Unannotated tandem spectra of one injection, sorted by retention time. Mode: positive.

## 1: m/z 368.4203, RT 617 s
>33%: 368.4221
8-33%: 107.0638	144.9789	145.0886	184.8745	201.1282	213.1076	216.1323	243.1251	246.1194	255.1359	321.3153	324.3228	325.3214	327.1608
<8%: 96.0691	253.1361	325.1862

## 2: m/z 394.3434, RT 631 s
>33%: 134.0823	394.3429
8-33%: 158.9565	275.1498	323.2518	355.2455
<8%: 115.0131	137.0806	149.0131	150.9658	165.1032	195.1171	217.9888	218.2618	232.0751	239.1545	360.1068	378.1636

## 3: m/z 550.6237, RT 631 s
>33%: 550.6241
8-33%: 87.0256	90.9558	107.9521	134.9965	156.9650	160.0160	183.1003	211.2265	244.8355	268.0568	282.3087	283.2782	286.1899	296.2571	298.2946	327.2032	406.9428

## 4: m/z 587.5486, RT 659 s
>33%: 587.5457
8-33%: 161.0821	216.9107	226.9417	241.8530	246.1040	254.0481	258.9225	324.8771	585.4376
<8%: 50.9444	146.9964	158.9520	246.0603	435.2303	451.0016	463.1609	539.5540

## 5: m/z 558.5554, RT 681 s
>33%: 558.5592
8-33%: 90.9595	123.0268	161.0097	176.9840	218.9065	226.9445	270.9781	311.0148	348.1921	351.1772	354.8788	371.1532	375.1547	376.9511	477.5507	520.8230	545.2473

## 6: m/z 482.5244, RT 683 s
>33%: 480.5107
8-33%: 88.0544	132.9738	154.0595	168.1624	176.0554	184.8802	188.0211	198.9851	212.9957	224.2381	229.2251	254.2798	256.2596	337.0976	343.2059	480.5832	482.5208

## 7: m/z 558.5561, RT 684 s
>33%: 558.5546
8-33%: 87.0331	115.0580	137.1186	147.9956	206.8824	216.9123	216.9541	219.9158	226.9442	241.0338	338.8630	342.2271	427.8291	445.0131	477.2770	509.3768	556.3978

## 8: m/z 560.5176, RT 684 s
>33%: 119.9849	210.0408	226.9471	558.1858	558.5573	560.5181
8-33%: 131.1073	158.9491	163.9914	166.9709	176.0529	188.0484	217.0273	267.0783	301.0721	337.1599	521.7761	522.4802

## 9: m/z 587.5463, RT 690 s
>33%: 587.5513
8-33%: 127.0240	134.9844	147.0020	158.9494	176.0535	184.8761	200.9394	208.8833	216.9104	226.9391	233.1856	280.9050	283.2589	324.9174	334.9920	433.8335	585.4181

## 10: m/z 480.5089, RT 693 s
>33%: 480.5123
8-33%: 122.9715	148.9229	153.0345	178.0592	190.0077	208.8823	216.9111	218.9095	237.0990	256.9547	265.0480	283.1656	297.9993	309.1171	337.0984	359.2131	454.1252

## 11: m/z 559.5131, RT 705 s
>33%: 226.9382	559.5165
8-33%: 129.9985	134.9895	162.9856	167.0245	184.8799	216.9113	218.9120	223.1138	225.9796	230.9708	232.0264	262.8258	325.3105	403.1496	444.9828	497.1124

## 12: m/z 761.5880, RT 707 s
>33%: 184.0617
8-33%: 146.9766	158.9514	185.0650	226.9445	233.0240	255.1448	311.0986	332.8333	334.9292	341.9656	345.9770	358.9194	395.0089	415.0351	426.7479	698.4888	758.5536

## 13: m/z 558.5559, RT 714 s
>33%: 558.5565
8-33%: 90.9569	98.9017	132.9715	158.9497	160.0211	198.9907	205.8724	206.0321	223.8661	226.9414	232.9969	240.0533	252.9586	277.0097	283.8341	359.9674	441.1465

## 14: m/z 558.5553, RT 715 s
>33%: 216.9121	226.9420	558.5543
8-33%: 101.0407	146.9984	158.9561	162.0394	175.8063	176.0430	179.0529	206.8815	218.9321	221.0315	258.0556	286.9843	365.8981	412.9927	422.8722

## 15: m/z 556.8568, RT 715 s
>33%: 111.0290	119.9871	132.9703	134.9666	135.9964	162.0318	213.9949	216.9137	218.9095	225.8635	226.0846	226.9435	263.9135	264.8412	302.8130	323.0025	488.3014	541.4057

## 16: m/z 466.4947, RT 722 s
>33%: 466.4938
8-33%: 130.1190	134.9885	151.0540	177.0793	198.2093	209.0712	214.2088	228.2302	236.0660	242.2408	270.2719	270.9735	271.2827	324.1114	328.1322	383.1716	455.3217

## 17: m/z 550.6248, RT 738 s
>33%: 508.5409	550.6253
8-33%: 97.0828	134.9870	158.9436	161.9985	185.0690	216.9124	226.9397	240.9066	282.3004	292.1254	296.2922	297.2923	337.1005	412.2810	492.5484	537.1665

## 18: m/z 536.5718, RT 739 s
>33%: 536.5715
8-33%: 282.2710	284.2856
<8%: 87.9572	134.9857	158.9480	170.9188	176.0577	199.8436	208.1199	208.8778	233.0121	235.9582	283.2776	371.1521	371.7383	413.2906	533.3445

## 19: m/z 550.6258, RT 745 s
>33%: 550.6238
8-33%: 53.9730	87.9649	103.9898	158.9507	162.9833	190.0191	208.9962	218.9169	268.2946	270.3043	292.3130	353.1730	365.2005	392.6657	447.1710	508.5427	509.5454

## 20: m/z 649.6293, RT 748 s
>33%: 216.9148	264.2602	282.2712
8-33%: 134.9898	176.0569	184.8885	210.0380	226.9410	252.2593	253.2592	255.2214	263.9492	265.2639	282.3173	283.2806	284.9004	337.0967	612.5884

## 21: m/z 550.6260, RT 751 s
>33%: 550.6258
8-33%: 48.9527	87.9574	156.9850	162.0381	177.0579	210.9089	216.9148	226.9433	254.2787	266.8897	295.8859	296.3306	508.5352	548.5746
<8%: 277.0891	466.4682	509.5485

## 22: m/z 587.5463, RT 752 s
>33%: 587.5467
8-33%: 90.9578	96.9039	133.0701	162.9873	174.1416	176.0488	176.0805	179.2178	191.0179	193.1174	269.1354	350.9424	429.2940	441.3176	517.3127	527.4993	571.0192

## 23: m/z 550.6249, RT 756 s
>33%: 550.6263
8-33%: 82.9276	85.0835	134.9875	158.9496	161.0061	161.0263	176.0279	208.8774	218.9076	227.0034	233.0152	254.2790	255.0499	298.3439	414.9466	423.0892	508.5446

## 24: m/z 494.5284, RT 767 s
>33%: 494.5291
8-33%: 243.2426	270.2686
<8%: 147.0017	162.9832	168.1264	176.0512	184.9993	219.1000	235.1200	242.2404	242.2731	254.2760	256.2572	270.3102	271.2742	284.2847	491.2097

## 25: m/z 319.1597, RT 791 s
>33%: 319.1606
8-33%: 107.0471	122.0671	125.0461	162.0975	196.1321	198.2454	213.1019	214.1034	215.0942	236.0950	249.1169	259.1520	260.0938	267.3153	278.1340
<8%: 199.0804	279.1328

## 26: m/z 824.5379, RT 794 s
>33%: 184.0621	697.4722	756.5474	757.5547
8-33%: 146.9684	185.0646	207.9943	216.9144	226.9377	410.8785	420.8925	437.8790	550.4910	573.4883	637.8121	756.6769	758.5634	822.6154

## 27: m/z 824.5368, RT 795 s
>33%: 184.0615	756.5537	757.5526
8-33%: 146.9653	162.9465	186.0714	216.9195	226.9425	420.8785	550.4858	573.4821	573.5229	640.5272	697.4789	697.5754	698.4933	699.4783	822.6571

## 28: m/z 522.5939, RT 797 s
>33%: 522.5925
8-33%: 337.1045
<8%: 90.9567	133.0676	148.0752	148.9790	156.8379	158.9488	185.8734	216.8805	230.1317	239.1328	268.2650	296.2070	321.1860	388.2617	452.1868	474.2755

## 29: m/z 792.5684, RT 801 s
>33%: 184.0614	605.5475	606.5524
8-33%: 85.0064	86.0749	124.9839	154.9961	185.0663	186.0634	264.2603	265.2476	339.2832	341.2951	352.2692	478.3176	603.5357	735.5317	790.5389

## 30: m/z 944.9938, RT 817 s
>33%: 86.0777	944.9922
8-33%: 90.9606	110.0528	117.0627	183.0976	246.1281	335.0529	357.9484	376.1637	404.7441	511.7794	543.2432	685.8090	708.8798	710.6539	807.2935	807.6888

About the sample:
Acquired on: maXis
Sample: run type: blank; method: C18 reversed-phase, positive ESI, maXis qTOF
Dataset: Cross Sectional CF Sputum Samples
Tags: cystic fibrosis, sputum
Repository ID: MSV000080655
